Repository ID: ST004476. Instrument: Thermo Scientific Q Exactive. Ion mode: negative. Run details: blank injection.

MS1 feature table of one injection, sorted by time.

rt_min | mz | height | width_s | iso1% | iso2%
5.52 | 178.062 | 4.5e4 | 14 | - | -
5.52 | 283.932 | 2.2e4 | 11 | - | -
5.52 | 108.057 | 2.2e4 | 4 | - | -
5.53 | 108.032 | 2.7e4 | 34 | - | -
5.53 | 268.095 | 2.3e4 | 22 | - | -
5.54 | 134.072 | 3.2e4 | 15 | - | -
5.54 | 147.068 | 3.0e4 | 2 | - | -
5.54 | 119.061 | 4.1e4 | 8 | - | -
5.54 | 121.052 | 2.5e4 | 6 | - | -
5.54 | 169.051 | 2.2e4 | 11 | - | -
5.54 | 99.028 | 2.1e4 | 11 | - | -
5.55 | 243.899 | 2.3e4 | 9 | - | -
5.56 | 138.988 | 3.7e4 | 166 | - | -
5.57 | 170.028 | 2.2e4 | 36 | - | -
5.59 | 272.922 | 2.4e4 | 10 | - | -
5.60 | 289.902 | 2.3e4 | 5 | - | -
5.60 | 115.999 | 2.2e4 | 16 | - | -
5.61 | 120.045 | 2.2e4 | 18 | - | -
5.62 | 117.004 | 7.7e4 | 10 | - | -
5.62 | 258.921 | 5.0e4 | 160 | - | -
5.62 | 158.046 | 2.2e4 | 14 | - | -
5.63 | 124.004 | 3.0e4 | 54 | - | -
5.64 | 225.911 | 9.3e4 | 160 | - | -
5.65 | 201.113 | 2.2e4 | 17 | - | -
5.66 | 152.046 | 2.2e4 | 14 | - | -
5.66 | 125.061 | 2.2e4 | 8 | - | -
5.67 | 119.061 | 4.1e4 | 3 | - | -
5.67 | 154.062 | 2.5e4 | 3 | - | -
5.67 | 140.047 | 2.4e4 | 5 | - | -
5.67 | 176.127 | 2.2e4 | 21 | - | -
5.67 | 198.966 | 2.1e4 | 4 | - | -
5.68 | 117.004 | 6.6e4 | 5 | - | -
5.68 | 173.004 | 2.3e4 | 5 | - | -
5.68 | 220.179 | 2.4e4 | 19 | - | -
5.70 | 94.951 | 5.7e4 | 17 | - | -
5.70 | 121.052 | 2.8e4 | 13 | - | -
5.70 | 146.909 | 2.4e4 | 32 | - | -
5.70 | 163.015 | 2.3e4 | 30 | - | -
5.71 | 108.022 | 2.2e4 | 5 | - | -
5.72 | 119.061 | 3.4e4 | 2 | - | -
5.72 | 143.035 | 2.2e4 | 12 | - | -
5.74 | 95.011 | 4.9e4 | 8 | - | -
5.74 | 137.987 | 2.6e4 | 99 | - | -
5.74 | 222.991 | 2.4e4 | 7 | - | -
5.74 | 168.057 | 2.1e4 | 7 | - | -
5.75 | 167.065 | 2.3e4 | 30 | - | -
5.75 | 78.967 | 2.2e4 | 16 | - | -
5.76 | 203.155 | 2.5e4 | 7 | - | -
5.76 | 147.023 | 2.2e4 | 6 | - | -
5.78 | 218.976 | 2.4e4 | 6 | - | -
5.79 | 117.004 | 7.3e4 | 4 | - | -
5.79 | 276.931 | 4.2e4 | 158 | - | -
5.79 | 161.936 | 2.2e4 | 16 | - | -
5.79 | 108.021 | 2.2e4 | 8 | - | -
5.80 | 243.899 | 2.3e4 | 16 | - | -
5.81 | 119.061 | 4.1e4 | 6 | - | -
5.81 | 108.032 | 2.3e4 | 9 | - | -
5.82 | 95.013 | 2.4e4 | 3 | - | -
5.83 | 134.072 | 2.5e4 | 7 | - | -
5.83 | 168.057 | 2.2e4 | 8 | - | -
5.83 | 222.991 | 2.6e4 | 10 | - | -
5.83 | 140.047 | 2.5e4 | 16 | - | -
5.83 | 96.057 | 2.3e4 | 2 | - | -
5.83 | 155.036 | 2.2e4 | 8 | - | -
5.84 | 119.061 | 4.1e4 | 5 | - | -
5.84 | 283.932 | 2.7e4 | 8 | - | -
5.84 | 147.023 | 2.4e4 | 5 | - | -
5.84 | 119.077 | 2.2e4 | 10 | - | -
5.85 | 80.012 | 6.3e4 | 134 | - | -
5.85 | 130.957 | 2.3e4 | 9 | - | -
5.86 | 117.004 | 7.2e4 | 3 | - | -
5.86 | 95.012 | 3.3e4 | 5 | - | -
5.86 | 174.955 | 2.8e4 | 33 | - | -
5.86 | 158.970 | 2.5e4 | 14 | - | -
5.86 | 305.056 | 2.4e4 | 2 | - | -
5.86 | 188.032 | 2.2e4 | 5 | - | -
5.89 | 108.022 | 2.3e4 | 6 | - | -
5.89 | 158.989 | 2.1e4 | 5 | - | -
5.90 | 94.951 | 5.6e4 | 8 | - | -
5.90 | 121.039 | 2.6e4 | 54 | - | -
5.91 | 202.999 | 5.4e4 | 109 | - | -
5.91 | 114.056 | 2.2e4 | 7 | - | -
5.91 | 117.004 | 7.0e4 | 4 | - | -
5.92 | 147.023 | 2.2e4 | 4 | - | -
5.92 | 119.077 | 2.2e4 | 5 | - | -
5.93 | 159.009 | 1.3e5 | 127 | - | -
5.93 | 119.061 | 4.1e4 | 4 | - | -
5.93 | 112.947 | 2.7e4 | 5 | - | -
5.94 | 122.968 | 7.4e4 | 113 | - | -
5.95 | 134.072 | 2.4e4 | 4 | - | -
5.95 | 126.031 | 2.4e4 | 49 | - | -
5.95 | 138.031 | 2.3e4 | 15 | - | -
5.95 | 301.051 | 2.1e4 | 17 | - | -
5.96 | 337.908 | 2.2e4 | 21 | - | -
5.97 | 125.061 | 2.4e4 | 4 | - | -
5.97 | 106.049 | 2.5e4 | 36 | - | -
5.97 | 257.240 | 2.4e4 | 4 | - | -
5.98 | 180.992 | 3.3e4 | 116 | - | -
5.98 | 358.894 | 2.5e4 | 31 | - | -
5.98 | 164.046 | 2.4e4 | 20 | - | -
5.98 | 270.942 | 2.2e4 | 11 | - | -
5.99 | 74.033 | 6.4e4 | 227 | - | -
5.99 | 244.906 | 2.7e4 | 67 | - | -
5.99 | 163.040 | 2.4e4 | 14 | - | -
5.99 | 158.046 | 2.5e4 | 23 | - | -
5.99 | 208.935 | 2.1e4 | 3 | - | -
6.00 | 166.957 | 7.9e4 | 115 | - | -
6.00 | 357.938 | 3.9e4 | 131 | - | -
6.01 | 117.004 | 7.4e4 | 3 | - | -
6.01 | 339.199 | 2.8e4 | 132 | - | -
6.01 | 184.968 | 8.4e4 | 111 | - | -
6.01 | 283.932 | 2.9e4 | 34 | - | -
6.02 | 119.061 | 4.3e4 | 4 | - | -
6.02 | 112.947 | 2.6e4 | 8 | - | -
6.02 | 146.909 | 2.4e4 | 15 | - | -
6.02 | 152.046 | 2.2e4 | 5 | - | -
6.02 | 108.032 | 2.2e4 | 6 | - | -
6.02 | 94.951 | 5.6e4 | 11 | - | -
6.02 | 298.913 | 4.8e4 | 87 | - | -
6.02 | 121.052 | 3.2e4 | 12 | - | -
6.02 | 147.068 | 2.9e4 | 7 | - | -
6.02 | 197.097 | 2.4e4 | 4 | - | -
6.02 | 176.127 | 2.2e4 | 9 | - | -
6.02 | 158.989 | 2.2e4 | 7 | - | -
6.02 | 93.021 | 2.1e4 | 4 | - | -
6.03 | 117.004 | 8.1e4 | 4 | - | -
6.03 | 203.155 | 2.3e4 | 13 | - | -
6.03 | 116.072 | 2.1e4 | 3 | - | -
6.04 | 149.045 | 2.5e4 | 7 | - | -
6.04 | 182.093 | 2.4e4 | 8 | - | -
6.04 | 140.047 | 2.2e4 | 22 | - | -
6.04 | 107.025 | 7.2e4 | 166 | - | -
6.04 | 77.969 | 2.9e4 | 31 | - | -
6.04 | 268.094 | 2.4e4 | 26 | - | -
6.06 | 119.061 | 3.7e4 | 4 | - | -
6.06 | 140.978 | 2.6e4 | 67 | - | -
6.07 | 143.035 | 2.5e4 | 21 | - | -
6.08 | 95.012 | 3.5e4 | 3 | - | -
6.08 | 121.014 | 8.0e4 | 209 | - | -
6.08 | 160.949 | 2.6e4 | 52 | - | -
6.09 | 117.004 | 7.9e4 | 2 | - | -
6.09 | 220.936 | 2.9e4 | 74 | - | -
6.10 | 253.144 | 2.3e4 | 12 | - | -
6.10 | 320.895 | 2.9e4 | 68 | - | -
6.11 | 147.023 | 2.3e4 | 8 | - | -
6.11 | 243.899 | 3.2e4 | 56 | - | -
6.11 | 107.017 | 3.2e4 | 154 | - | -
6.11 | 84.028 | 2.9e4 | 43 | - | -
6.11 | 157.062 | 2.8e4 | 17 | - | -
6.11 | 171.077 | 2.5e4 | 3 | - | -
6.11 | 144.057 | 2.3e4 | 5 | - | -
6.11 | 125.097 | 2.3e4 | 27 | - | -
6.12 | 100.040 | 6.4e4 | 172 | - | -
6.12 | 95.010 | 5.5e4 | 13 | - | -
6.12 | 203.155 | 2.5e4 | 11 | - | -
6.12 | 119.077 | 2.4e4 | 12 | - | -
6.12 | 108.032 | 2.2e4 | 8 | - | -
6.13 | 117.004 | 6.9e4 | 2 | - | -
6.13 | 163.040 | 2.2e4 | 3 | - | -
6.13 | 115.999 | 2.2e4 | 15 | - | -
6.14 | 194.940 | 4.4e4 | 112 | - | -
6.14 | 289.025 | 2.2e4 | 8 | - | -
6.15 | 221.067 | 3.7e4 | 38 | - | -
6.16 | 168.057 | 2.2e4 | 9 | - | -
6.16 | 117.004 | 7.7e4 | 4 | - | -
6.18 | 138.013 | 3.1e4 | 149 | - | -
6.18 | 218.976 | 2.1e4 | 4 | - | -
6.19 | 119.061 | 4.4e4 | 8 | - | -
6.20 | 145.051 | 4.1e4 | 6 | - | -
6.20 | 109.030 | 2.2e4 | 7 | - | -
6.21 | 282.252 | 3.6e4 | 146 | - | -
6.22 | 117.004 | 8.1e4 | 3 | - | -
6.22 | 343.898 | 3.6e4 | 87 | - | -
6.22 | 208.934 | 2.2e4 | 3 | - | -
6.22 | 222.991 | 2.2e4 | 3 | - | -
6.22 | 278.000 | 2.2e4 | 11 | - | -
6.24 | 119.061 | 4.0e4 | 4 | - | -
6.24 | 223.919 | 3.0e4 | 76 | - | -
6.25 | 112.947 | 2.9e4 | 14 | - | -
6.26 | 145.051 | 4.0e4 | 6 | - | -
6.27 | 197.082 | 2.2e4 | 7 | - | -
6.27 | 138.031 | 2.4e4 | 18 | - | -
6.27 | 99.028 | 2.4e4 | 40 | - | -
6.28 | 121.052 | 2.7e4 | 4 | - | -
6.29 | 163.040 | 2.5e4 | 17 | - | -
6.30 | 117.004 | 8.0e4 | 5 | - | -
6.30 | 152.047 | 2.4e4 | 13 | - | -
6.30 | 299.201 | 2.4e4 | 12 | - | -
6.30 | 134.072 | 2.2e4 | 3 | - | -
6.31 | 285.271 | 2.2e4 | 8 | - | -
6.32 | 146.909 | 2.4e4 | 15 | - | -
6.32 | 144.057 | 2.2e4 | 4 | - | -
6.33 | 94.951 | 4.9e4 | 9 | - | -
6.33 | 154.062 | 2.2e4 | 3 | - | -
6.33 | 168.057 | 2.1e4 | 4 | - | -
6.33 | 279.233 | 3.2e4 | 152 | - | -
6.33 | 108.021 | 2.2e4 | 8 | - | -
6.34 | 119.061 | 4.8e4 | 6 | - | -
6.34 | 109.004 | 2.2e4 | 6 | - | -
6.35 | 130.992 | 2.3e4 | 13 | - | -
